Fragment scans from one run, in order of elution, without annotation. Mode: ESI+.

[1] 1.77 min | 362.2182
95.073:4 96.991:10 99.010:14 113.090:11 123.078:12 141.177:7 156.912:9 215.132:6 232.112:6 271.075:4 277.106:5 277.991:4 281.213:4 285.089:11 299.161:7 302.062:9 303.098:5 304.190:4 319.191:9 327.165:26 344.318:26 345.159:100

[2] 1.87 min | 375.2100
198.111:8 199.040:10 203.068:9 235.117:7 259.129:11 287.119:22 297.144:8 298.152:13 301.221:8 313.184:9 315.038:19 317.120:20 318.397:7 319.186:10 329.185:8 331.180:19 332.947:16 339.384:13 340.221:16 347.171:12 357.113:100 358.134:69

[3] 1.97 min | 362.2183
93.114:4 95.115:3 99.082:14 101.135:8 113.099:13 115.158:8 123.040:3 141.133:5 151.135:3 153.045:3 157.077:9 181.143:4 185.101:4 285.117:11 299.094:4 302.224:14 303.137:7 317.392:4 318.061:3 327.197:20 344.226:20 345.170:100

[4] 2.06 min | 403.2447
195.133:20 197.117:10 198.903:13 211.093:13 255.093:37 271.201:32 283.169:19 285.233:11 315.275:13 325.126:19 329.174:37 343.222:31 345.127:19 346.120:17 357.261:15 358.194:16 359.073:32 367.051:23 368.230:15 371.265:10 385.251:100 386.221:60

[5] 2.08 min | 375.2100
123.000:9 163.129:5 235.166:5 255.133:5 271.168:6 277.003:9 285.086:9 291.090:5 301.342:9 307.118:5 315.146:25 317.140:15 319.099:19 329.190:10 331.065:15 332.330:5 333.242:12 339.245:11 340.176:15 347.326:4 357.152:100 358.285:41

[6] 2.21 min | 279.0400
183.095:49 197.077:52 201.044:66 205.051:3 215.071:87 228.981:17 243.011:22 247.008:61 261.029:100

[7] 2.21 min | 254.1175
103.038:20 134.090:16 147.912:12 150.137:15 178.819:12 192.069:12 194.080:26 195.186:100 208.097:33 211.109:33 218.081:16 221.111:13 221.120:13 236.090:25 236.128:33 236.202:20 237.162:17

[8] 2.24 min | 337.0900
169.200:3 177.176:4 209.176:3 231.093:3 235.225:4 239.085:4 249.206:6 253.183:7 259.130:5 273.158:6 277.198:11 279.191:8 291.255:15 293.113:19 294.139:19 295.200:7 301.187:14 302.214:3 305.098:11 318.281:8 319.152:100 320.111:15

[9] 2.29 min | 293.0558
197.053:40 215.049:100 242.985:15 260.982:99 275.053:56

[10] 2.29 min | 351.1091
157.076:12 171.134:22 210.021:100 211.052:53 218.179:20 246.828:13 249.103:9 263.100:7 291.047:7 293.069:66 301.175:7 304.317:42 305.343:7 308.160:25 309.230:8 318.274:12 319.127:11 331.248:14 332.278:48 333.216:67 334.136:15 342.343:14

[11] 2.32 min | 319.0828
109.081:9 133.069:18 165.075:7 199.087:29 221.265:100 222.226:11 259.241:13 261.183:8 266.168:10 271.219:8 272.072:8 273.322:9 275.192:9 276.150:7 277.004:8 284.081:7 287.196:28 295.681:6 301.169:22 302.156:28 304.809:18 310.246:6

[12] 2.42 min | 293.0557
197.048:39 215.015:99 242.976:16 260.994:100 275.040:59

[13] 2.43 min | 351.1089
96.928:40 120.996:45 138.041:45 167.030:40 171.119:97 192.097:100 210.132:78 218.846:45

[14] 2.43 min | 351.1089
133.006:12 164.112:11 165.186:11 171.131:80 179.020:19 197.163:14 210.169:100 211.135:32 218.154:46 237.138:14 243.292:16 261.248:17 291.165:26 293.089:84 308.234:46 314.697:13 319.189:11 331.294:57 332.283:79 333.227:60 334.219:20 341.793:14

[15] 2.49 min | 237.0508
116.122:3 119.016:24 122.130:13 159.134:3 163.201:3 177.195:6 194.206:3 205.008:100 208.204:6 219.108:13

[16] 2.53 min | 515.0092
104.992:33 186.996:100 268.999:48

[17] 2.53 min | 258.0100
257.020:15 257.101:14 257.920:1 257.932:1 257.945:1 257.957:1 258.013:100 258.057:1 258.070:1 258.097:2 258.144:1

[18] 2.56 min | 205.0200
88.095:6 89.123:5 129.016:5 130.137:13 133.036:5 135.177:17 140.856:6 144.118:3 146.909:10 149.168:15 158.128:8 160.156:15 167.214:4 172.127:100 173.069:58 186.931:10 188.050:85

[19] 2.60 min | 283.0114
170.185:5 177.229:100 195.155:10 207.122:27 213.229:5 239.194:7 251.128:6 265.310:10

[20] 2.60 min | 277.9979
132.846:1 176.944:1 211.817:2 277.998:100

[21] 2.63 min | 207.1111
73.099:9 81.089:9 115.048:18 117.123:32 119.036:70 121.033:33 127.062:9 131.131:30 133.105:24 135.137:42 149.125:14 160.970:17 165.179:38 171.191:14 189.057:100

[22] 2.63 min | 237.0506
88.100:14 116.033:25 119.025:11 122.117:56 131.133:2 146.133:2 163.106:14 205.047:100 219.221:13

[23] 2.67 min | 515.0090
104.992:34 186.996:100 268.999:47

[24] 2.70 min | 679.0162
104.992:11 186.996:49 268.999:100

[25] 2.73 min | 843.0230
514.987:16 596.979:5 677.580:3 678.966:100 760.966:38

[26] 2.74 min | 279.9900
124.056:20 206.106:18 220.115:100 224.094:16 251.289:20 259.717:19 266.749:17

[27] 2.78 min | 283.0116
123.100:13 133.104:77 135.053:13 168.825:9 177.163:59 195.162:30 205.166:11 206.221:16 207.216:67 208.200:57 209.127:31 221.231:9 223.219:38 224.173:8 225.080:29 239.231:13 247.195:15 249.123:50 250.105:77 251.152:66 265.145:100 266.166:11

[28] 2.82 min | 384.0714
123.936:5 194.141:5 283.080:37 295.152:3 302.189:3 305.060:100 348.200:26 366.228:3

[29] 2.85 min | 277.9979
277.057:100 277.106:8 277.139:9 277.175:4 277.218:4 277.998:90 278.060:33 278.173:12

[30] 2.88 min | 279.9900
134.148:5 171.973:7 188.090:9 205.106:24 206.112:7 219.111:23 220.117:100 228.965:4 248.111:14 249.179:6

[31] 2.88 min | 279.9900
121.039:2 179.132:2 180.186:3 188.986:3 204.142:9 205.103:19 206.073:16 217.195:3 219.220:8 220.259:17 221.204:4 222.240:2 224.148:3 244.244:2 247.175:22 248.110:100 261.243:15 262.247:7 263.175:11

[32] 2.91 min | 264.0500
95.040:13 107.022:3 124.034:9 149.075:11 167.084:11 184.093:100 204.026:10 205.999:11 246.151:6

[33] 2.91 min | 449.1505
260.993:9 337.025:53 393.088:100 449.147:17

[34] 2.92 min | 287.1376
129.032:7 137.029:5 141.097:6 145.091:34 181.169:9 183.133:15 189.136:6 193.082:32 199.186:5 211.166:12 217.255:4 227.146:19 231.146:5 241.030:17 245.078:7 251.101:7 255.240:20 257.051:7 259.188:8 269.163:100 270.261:11 271.062:7

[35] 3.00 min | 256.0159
101.098:5 115.081:5 138.035:5 142.149:6 170.018:7 172.970:6 183.201:13 183.971:8 186.137:9 194.080:8 194.928:8 196.224:14 199.183:5 200.075:8 212.269:6 219.117:6 220.047:5 227.101:12 228.105:12 237.210:48 238.242:94 239.173:100

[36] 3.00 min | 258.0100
131.029:5 132.075:4 155.052:3 159.055:46 160.122:100 171.009:4 176.060:3 182.159:4 184.033:3 186.218:3 200.036:3 213.097:7 215.951:7 220.112:3 223.202:4 226.248:6 229.181:4 230.188:5 239.147:9 240.141:43 241.173:42

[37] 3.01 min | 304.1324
145.086:1 169.000:1 185.063:1 205.125:1 206.176:1 207.148:2 214.069:1 229.164:1 243.154:2 244.190:1 250.171:1 251.297:1 262.279:1 268.072:1 269.138:2 271.305:3 272.184:3 276.315:1 285.317:2 286.181:9 287.105:18 304.131:100

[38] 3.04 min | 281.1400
163.095:4 164.101:3 173.079:3 188.090:8 189.097:7 205.106:18 206.112:20 220.117:45 221.123:100 248.112:5 249.118:14 281.138:8

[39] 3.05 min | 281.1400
204.084:2 205.134:20 206.217:17 220.120:10 221.120:17 248.122:50 249.108:100 249.741:3 263.154:14

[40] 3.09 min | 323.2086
193.797:57 209.079:72 235.134:53 244.979:55 263.127:100

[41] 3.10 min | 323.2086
123.105:8 179.140:8 193.249:6 195.229:6 209.085:6 210.219:6 211.238:6 235.127:13 245.174:7 247.164:9 249.163:16 251.262:9 253.074:9 262.141:6 263.212:42 265.220:24 277.222:21 279.295:6 280.969:9 291.107:27 305.144:100 306.214:11

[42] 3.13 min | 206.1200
149.110:100 174.073:41

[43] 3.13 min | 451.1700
117.010:3 135.021:3 147.021:2 165.032:15 175.016:6 181.027:2 231.079:8 275.069:4 313.121:5 321.030:7 331.132:100 339.040:14 369.184:8 377.093:41 387.195:51 395.103:92 433.155:51 451.165:40

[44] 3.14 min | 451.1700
331.145:5 377.161:2 387.188:56 394.413:6 395.109:100 433.143:47 451.176:9

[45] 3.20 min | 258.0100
257.019:15 257.109:1 257.153:1 257.190:2 257.270:1 257.932:1 257.945:1 257.957:1 257.970:1 258.013:100 258.058:1 258.071:1 258.099:14 258.146:1

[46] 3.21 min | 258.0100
154.045:6 155.063:6 157.133:3 158.078:4 159.097:7 160.112:4 165.204:4 172.199:4 173.134:4 181.075:4 197.221:9 198.184:9 199.211:7 213.150:4 215.207:4 223.218:17 225.266:6 226.191:18 229.214:6 239.272:25 240.173:66 241.194:100

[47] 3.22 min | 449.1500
260.993:8 269.132:3 337.025:29 353.190:2 393.088:100 449.146:24

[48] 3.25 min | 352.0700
97.065:2 98.976:1 171.121:1 194.116:1 206.112:1 210.111:1 270.032:1 277.226:11 320.048:16 322.035:1 322.066:2 352.075:100

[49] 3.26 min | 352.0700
171.183:9 172.180:8 206.153:12 207.144:7 218.159:7 219.131:7 222.154:10 238.232:7 266.149:9 277.247:100 289.191:10 291.081:8 292.223:33 293.237:12 308.382:7 309.298:8 316.283:9 319.342:9 320.249:15 333.238:32 334.324:53 335.269:20

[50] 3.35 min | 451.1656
331.158:4 387.197:55 395.103:100 395.705:3 433.146:46

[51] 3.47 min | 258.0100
201.047:2 258.013:100

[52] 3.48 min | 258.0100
99.027:4 129.110:4 160.135:16 185.095:4 187.166:4 197.133:7 198.108:5 199.187:5 201.257:3 211.240:4 212.167:8 213.228:7 215.185:6 216.033:3 223.130:7 225.103:5 226.208:37 229.193:5 230.177:7 239.202:33 240.187:45 241.120:100

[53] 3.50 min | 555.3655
216.072:16 298.168:91 323.177:2 341.251:21 416.276:3 423.290:100 495.197:7 497.247:6 499.001:9 537.211:8 538.279:3

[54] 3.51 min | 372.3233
95.085:3 128.954:3 176.082:100 186.059:9 248.229:3 270.138:6 309.907:3 334.237:76 336.252:43 354.208:5

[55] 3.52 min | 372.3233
169.093:7 175.912:7 255.014:6 270.181:16 276.281:9 295.147:13 296.276:18 298.171:5 309.195:14 312.156:7 313.084:11 314.058:14 315.000:5 327.139:13 329.122:6 334.203:90 336.315:66 337.220:23 340.234:13 354.217:57 355.130:100 355.975:5

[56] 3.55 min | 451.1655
331.147:3 387.200:50 395.107:100 433.152:44

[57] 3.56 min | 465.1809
331.169:4 377.116:3 387.198:58 409.127:57 433.186:100 447.309:2

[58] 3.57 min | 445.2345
111.934:46 131.090:44 132.150:59 192.773:48 236.028:59 260.107:55 274.981:43 311.158:51 313.161:100 357.161:58

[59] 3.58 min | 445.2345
209.075:5 253.111:10 271.137:7 289.226:5 313.230:14 315.196:7 355.416:5 357.310:10 369.258:6 371.227:7 385.173:33 387.319:17 389.314:6 403.261:6 409.217:11 413.238:16 426.254:7 427.288:76 428.448:100 429.287:37 436.106:7 436.853:21

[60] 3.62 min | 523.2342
256.010:20 257.857:4 267.174:4 293.250:4 365.227:5 393.308:5 403.278:4 409.247:5 435.237:6 445.214:4 447.410:12 449.320:8 463.127:27 465.202:100 477.316:5 479.263:4 487.277:6 491.201:14 504.713:10 505.415:47 506.248:15 515.164:4

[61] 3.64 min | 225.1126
54.970:72 79.079:5 81.080:97 83.100:3 93.127:4 99.133:29 111.038:7 123.161:9 125.159:10 135.061:6 153.087:100 165.125:9 167.160:4 169.053:3 179.150:9 183.136:6 189.149:7 190.081:4 193.042:5 197.051:6 207.111:48 208.118:9

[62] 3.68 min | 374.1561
148.051:3 176.083:52 177.086:11 374.157:100

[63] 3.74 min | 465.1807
331.166:4 377.117:2 387.215:64 409.133:37 433.159:100 433.805:3

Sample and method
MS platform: LTQ Velos ETD
This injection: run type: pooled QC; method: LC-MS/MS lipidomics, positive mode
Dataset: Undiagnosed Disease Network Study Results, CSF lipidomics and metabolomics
